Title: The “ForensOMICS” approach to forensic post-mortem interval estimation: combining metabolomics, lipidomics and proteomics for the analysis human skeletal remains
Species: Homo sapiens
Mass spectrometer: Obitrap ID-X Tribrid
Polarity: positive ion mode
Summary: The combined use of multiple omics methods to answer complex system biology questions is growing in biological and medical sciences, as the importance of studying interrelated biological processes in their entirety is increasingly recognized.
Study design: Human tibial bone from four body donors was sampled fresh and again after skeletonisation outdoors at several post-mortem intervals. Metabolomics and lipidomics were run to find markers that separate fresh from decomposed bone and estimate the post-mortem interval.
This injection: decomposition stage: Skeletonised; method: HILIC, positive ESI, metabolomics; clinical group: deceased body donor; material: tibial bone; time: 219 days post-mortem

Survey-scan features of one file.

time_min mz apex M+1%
5.28 680.804 3.0e4 -
5.28 950.723 2.8e4 -
5.29 519.041 4.6e4 -
5.29 924.640 3.5e4 -
5.29 651.789 3.5e4 -
5.29 702.501 3.2e4 -
5.30 537.534 2.9e4 -
5.31 822.070 1.1e5 -
5.31 171.112 5.1e4 -
5.31 683.499 4.5e4 -
5.31 906.697 4.0e4 -
5.31 968.164 3.7e4 -
5.31 597.511 3.3e4 -
5.31 564.070 3.2e4 -
5.31 284.178 3.0e4 -
5.31 116.107 2.8e4 -
5.31 600.430 2.7e4 -
5.34 105.110 8.9e4 -
5.34 641.538 4.4e4 -
5.34 200.102 3.4e4 -
5.34 788.477 3.0e4 -
5.34 705.512 2.8e4 -
5.35 110.071 5.5e4 -
5.35 602.942 3.8e4 -
5.35 627.100 3.5e4 -
5.38 613.093 3.7e4 -
5.38 710.495 3.5e4 -
5.39 194.117 1.7e5 -
5.39 104.110 4.6e4 -
5.39 569.068 4.1e4 -
5.39 578.368 2.8e4 -
5.41 556.404 3.0e4 -
5.43 173.459 6.6e4 -
5.43 666.129 5.0e4 -
5.43 534.719 4.7e4 -
5.43 511.828 4.6e4 -
5.43 651.984 4.4e4 -
5.43 862.672 4.2e4 -
5.43 936.565 4.0e4 -
5.43 842.524 4.0e4 -
5.43 907.561 3.9e4 -
5.43 524.003 3.8e4 -
5.43 509.459 3.5e4 -
5.43 479.643 3.5e4 -
5.43 653.461 3.4e4 -
5.43 227.149 3.2e4 -
5.43 196.144 2.9e4 -
5.43 139.987 2.7e4 -
5.43 430.264 2.7e4 -
5.44 524.707 5.9e4 91
5.45 173.462 1.0e5 -
5.45 179.063 3.2e4 -
5.46 217.105 4.8e4 -
5.46 104.110 4.1e4 -
5.46 423.776 3.3e4 -
5.46 724.020 3.2e4 -
5.46 702.501 2.9e4 -
5.48 379.248 3.2e4 -
5.50 469.798 4.3e4 -
5.50 598.418 3.7e4 -
5.50 608.096 3.6e4 -
5.50 744.451 3.4e4 -
5.50 416.212 2.9e4 -
5.51 170.117 3.1e4 -
5.51 155.081 3.0e4 -
5.51 717.522 2.8e4 -
5.52 187.107 5.4e4 -
5.52 584.472 2.9e4 -
5.53 286.139 1.1e5 -
5.53 172.133 9.7e4 -
5.53 146.117 6.5e4 -
5.53 308.121 4.4e4 -
5.53 578.745 3.6e4 -
5.53 558.916 3.5e4 -
5.53 600.381 3.5e4 -
5.53 906.696 3.3e4 -
5.53 553.353 3.3e4 -
5.53 410.787 3.1e4 -
5.53 489.815 3.1e4 -
5.53 166.086 2.9e4 -
5.53 354.284 2.9e4 -
5.55 159.112 4.7e4 -
5.55 159.076 2.8e4 -
5.58 607.762 8.6e4 -
5.58 680.805 3.3e4 -
5.59 103.032 4.9e4 -
5.59 333.299 3.0e4 -
5.59 227.175 2.9e4 -
5.59 250.999 2.7e4 -
5.60 489.805 3.2e4 -
5.62 608.096 3.9e4 -
5.64 558.415 1.5e5 -
5.64 721.505 1.5e5 52
5.64 526.430 1.4e5 -
5.64 797.997 1.4e5 -
5.64 636.444 1.4e5 -
5.64 539.382 1.3e5 -
5.64 949.720 1.1e5 36
5.64 568.733 1.1e5 -
5.64 744.581 9.7e4 -
5.64 570.456 9.7e4 -
5.64 469.360 8.4e4 -
5.64 666.467 8.3e4 -
5.64 597.045 7.6e4 -
5.64 564.070 7.4e4 -
5.64 246.112 6.6e4 -
5.64 713.008 6.4e4 -
5.64 512.414 6.2e4 -
5.64 945.649 6.1e4 -
5.64 968.162 5.9e4 -
5.64 842.523 5.9e4 -
5.64 665.795 5.6e4 -
5.64 525.041 5.6e4 -
5.64 789.610 5.3e4 -
5.64 924.639 5.0e4 -
5.64 193.096 5.0e4 -
5.64 627.100 4.9e4 -
5.64 519.041 4.8e4 -
5.64 584.471 4.8e4 -
5.64 672.408 4.7e4 -
5.64 801.058 4.4e4 -
5.64 629.469 4.4e4 -
5.64 556.404 4.4e4 -
5.64 277.190 4.2e4 -
5.64 460.311 4.1e4 -
5.64 240.180 3.8e4 -
5.64 445.789 3.8e4 -
5.64 644.457 3.4e4 -
5.64 580.929 3.4e4 -
5.64 655.413 3.3e4 -
5.64 194.128 3.2e4 -
5.64 385.378 3.2e4 -
5.64 217.129 3.0e4 -
5.64 832.503 3.0e4 -
5.64 129.102 2.9e4 -
5.64 768.542 2.8e4 -
5.64 967.662 2.8e4 -
5.64 613.506 2.7e4 -
5.64 543.339 2.7e4 -
5.64 198.127 2.7e4 -
5.65 880.111 1.3e5 -
5.65 837.088 4.7e4 -
5.65 437.235 4.1e4 -
5.65 695.508 4.0e4 -
5.65 669.753 3.9e4 -
5.65 673.495 3.8e4 -
5.65 186.221 3.6e4 -
5.65 701.558 3.4e4 -
5.65 597.511 3.3e4 -
5.65 651.482 3.3e4 -
5.65 558.916 3.1e4 -
5.67 655.077 3.9e4 -
5.67 613.094 2.9e4 -
5.68 173.459 1.6e5 -
5.70 289.236 2.8e4 -
5.71 554.392 3.9e4 -
5.73 866.597 3.3e4 -
5.74 578.745 4.3e4 -
5.74 597.511 4.2e4 -
5.74 481.261 4.0e4 -
5.74 881.114 4.0e4 -
5.74 717.521 3.7e4 -
5.74 484.379 3.0e4 -
5.74 453.415 2.8e4 -
5.74 392.748 2.8e4 -
5.75 163.122 3.0e4 -
5.75 103.955 3.0e4 -
5.80 483.375 1.6e5 -
5.80 836.586 1.3e5 -
5.80 202.179 1.1e5 -
5.80 593.087 9.9e4 -
5.80 583.408 7.9e4 -
5.80 705.512 5.4e4 -
5.80 608.096 5.4e4 -
5.80 537.534 4.9e4 -
5.80 741.463 4.1e4 -
5.80 842.524 3.8e4 -
5.80 378.357 3.8e4 -
5.80 528.906 3.8e4 -
5.80 598.418 3.7e4 -
5.80 626.395 3.4e4 -
5.80 277.190 3.2e4 -
5.80 744.451 3.0e4 -
5.80 558.916 3.0e4 -
5.80 718.024 2.8e4 -
5.80 587.364 2.8e4 -
5.83 331.001 3.6e4 -
5.85 641.775 2.8e4 134
5.85 563.067 2.2e5 -
5.85 592.418 2.2e5 -
5.85 756.531 1.8e5 -
5.85 607.093 1.7e5 -
5.85 247.107 1.6e5 -
5.85 491.874 1.6e5 31
5.85 563.735 1.5e5 -
5.85 902.124 1.3e5 56
5.85 578.412 1.2e5 -
5.85 749.036 1.1e5 -
5.85 713.007 1.1e5 -
5.85 744.581 1.0e5 49
5.85 540.445 7.7e4 -
5.85 921.687 7.4e4 -
5.85 612.425 7.3e4 103
5.85 690.994 6.9e4 -
5.85 514.389 6.8e4 -
5.85 568.029 6.6e4 -
5.85 624.955 6.5e4 -
5.85 888.108 6.3e4 -
5.85 801.059 5.6e4 -
5.85 909.620 5.2e4 -
5.85 779.046 5.0e4 -
5.85 578.745 5.0e4 -
5.85 946.651 4.9e4 -
5.85 881.115 4.9e4 -
5.85 864.530 4.7e4 -
5.85 595.586 4.5e4 -
5.85 924.638 4.5e4 -
5.85 600.431 4.4e4 -
5.85 279.231 4.2e4 -
5.85 430.264 4.0e4 -
5.85 600.381 3.9e4 -
5.85 907.560 3.9e4 -
5.85 746.528 3.8e4 -
5.85 543.339 3.8e4 -
5.85 783.558 3.7e4 -
5.85 644.959 3.7e4 -
5.85 484.379 3.6e4 -
5.85 710.494 3.4e4 -
5.85 702.500 3.4e4 -
5.85 556.404 3.4e4 -
5.85 696.010 3.3e4 -
5.85 749.537 3.2e4 -
5.85 862.669 3.2e4 -
5.85 994.748 3.1e4 -
5.85 166.097 3.0e4 -
5.85 171.112 3.0e4 -
5.85 372.186 2.8e4 -
5.87 481.261 3.5e4 -
5.88 580.929 2.8e4 -
5.90 173.460 1.1e5 -
5.90 893.542 3.6e4 -
5.90 672.409 2.9e4 -
5.91 613.094 2.9e4 -
5.92 578.077 1.4e5 -
5.92 651.483 3.0e4 100
5.92 629.469 2.8e4 -
5.93 510.435 4.0e4 -
5.93 607.456 3.7e4 -
5.93 910.121 3.6e4 -
5.93 240.152 3.1e4 -
5.93 415.253 2.9e4 -
5.93 375.346 2.7e4 -
5.93 657.532 2.7e4 -
5.96 166.072 3.6e4 -
5.96 149.070 3.2e4 -
5.98 524.373 1.3e5 -
5.98 568.399 1.2e5 -
5.98 866.095 8.3e4 -
5.98 155.053 6.3e4 -
5.98 612.425 5.9e4 -
5.98 688.483 5.7e4 -
5.98 272.123 4.9e4 -
5.98 597.379 4.6e4 -
5.98 584.471 4.4e4 -
5.98 859.101 4.2e4 -
5.98 627.769 4.1e4 -
5.98 906.696 4.0e4 -
5.98 600.466 4.0e4 -
5.98 626.395 3.6e4 -
5.98 172.152 3.6e4 -
5.98 423.776 3.3e4 -
5.98 130.163 3.1e4 -
6.00 173.460 2.1e5 -
6.00 651.788 5.0e4 -
6.00 553.354 2.7e4 -
6.02 600.381 4.5e4 -
6.05 673.494 4.5e4 -
6.06 131.100 1.4e5 -
6.06 842.022 8.6e4 -
6.06 735.021 5.5e4 -
6.06 967.661 3.6e4 -
6.06 641.072 3.5e4 -
6.06 598.419 3.0e4 -
6.06 641.775 2.8e4 -
6.07 130.100 5.8e4 -
6.10 642.110 3.3e4 -
6.11 401.763 4.0e4 -
6.11 131.162 1.4e5 -
6.11 204.122 1.1e5 -
6.11 622.771 4.3e4 -
6.11 379.249 4.1e4 -
6.11 739.534 4.0e4 -
6.11 350.326 3.6e4 -
6.11 762.048 3.5e4 -
6.11 669.753 3.2e4 -
6.12 277.190 4.0e4 -
6.12 139.987 3.4e4 -
6.12 910.122 3.0e4 -
6.12 696.010 2.9e4 -
6.12 217.105 2.9e4 -
6.15 819.509 2.0e5 -
6.15 538.343 1.5e5 -
6.15 844.082 1.3e5 -
6.15 901.622 1.2e5 -
6.15 554.057 1.2e5 -
6.15 709.513 1.1e5 -
6.15 392.748 8.2e4 -
6.15 773.615 8.1e4 -
6.15 946.150 7.8e4 -
6.15 468.388 7.8e4 -
6.15 349.183 7.7e4 -
6.15 534.386 7.4e4 -
6.15 627.434 7.1e4 -
6.15 740.036 6.7e4 -
6.15 115.086 6.3e4 -
6.15 509.459 5.3e4 -
6.15 582.704 5.2e4 -
6.15 519.376 4.5e4 -
6.15 289.236 4.4e4 -
6.15 195.112 4.4e4 -
6.15 227.175 4.3e4 -
6.15 680.804 4.2e4 -
6.15 378.357 4.1e4 -
6.15 936.565 3.7e4 -
6.15 305.302 3.6e4 -
6.15 414.321 3.6e4 -
6.15 582.591 3.6e4 -
6.15 950.723 3.4e4 -
6.15 160.108 3.0e4 -
6.15 701.558 2.9e4 -
6.15 171.137 2.9e4 -
6.15 700.424 2.8e4 -
6.16 524.373 8.3e4 -
6.16 651.454 6.9e4 -
6.16 443.340 5.6e4 -
6.16 194.128 4.6e4 -
6.16 501.382 3.4e4 -
6.17 173.461 1.8e5 -
6.17 539.717 8.4e4 -
6.17 149.128 6.6e4 -
6.17 509.327 5.1e4 -
6.17 967.662 4.5e4 -
6.17 716.435 4.0e4 -
6.17 651.788 3.9e4 -
6.17 333.299 3.9e4 -
6.17 158.964 3.8e4 -
6.17 483.407 3.6e4 -
6.17 663.452 3.4e4 -
6.17 196.126 3.0e4 -
6.17 284.177 2.8e4 -
6.22 181.097 5.4e4 -
6.25 739.535 3.3e4 -
6.25 543.339 2.8e4 -
6.26 644.456 3.5e4 -
6.27 186.980 2.7e4 -
6.30 568.029 5.0e4 -
6.30 613.093 3.6e4 -
6.33 173.462 2.2e5 -
6.33 857.596 2.1e5 101
6.33 799.555 2.1e5 119
6.33 577.742 2.1e5 -
6.33 879.609 1.8e5 112
6.33 489.313 1.8e5 -
6.33 860.664 1.7e5 56
6.33 555.352 1.7e5 61
6.33 464.298 1.7e5 55
6.33 863.534 1.6e5 -
6.33 821.568 1.5e5 100
6.33 728.586 1.4e5 -
6.33 482.404 1.3e5 -
6.33 876.659 1.3e5 58
6.33 552.482 1.3e5 -
6.33 300.201 1.3e5 -
6.33 583.074 1.2e5 -
6.33 905.693 1.2e5 -
6.33 920.685 1.2e5 -
6.33 843.580 1.1e5 -
6.33 445.287 1.1e5 -
6.33 655.078 1.0e5 -
6.33 964.710 1.0e5 56
6.33 394.352 1.0e5 -
6.33 452.393 1.0e5 -
6.33 832.632 1.0e5 71
6.33 371.227 9.7e4 -
6.33 865.593 9.6e4 112
6.33 594.945 9.3e4 -
6.33 784.488 9.3e4 -
6.33 598.084 9.3e4 -
6.33 629.469 9.1e4 39
6.33 127.086 8.8e4 -
6.33 349.183 8.8e4 -
6.33 656.528 8.4e4 -
6.33 524.451 7.9e4 -
6.33 923.636 7.7e4 158
6.33 140.081 7.6e4 -
6.33 607.456 7.6e4 -
6.33 569.068 7.6e4 -
6.33 679.434 7.2e4 -
6.33 519.041 7.2e4 -
6.33 717.521 7.1e4 -
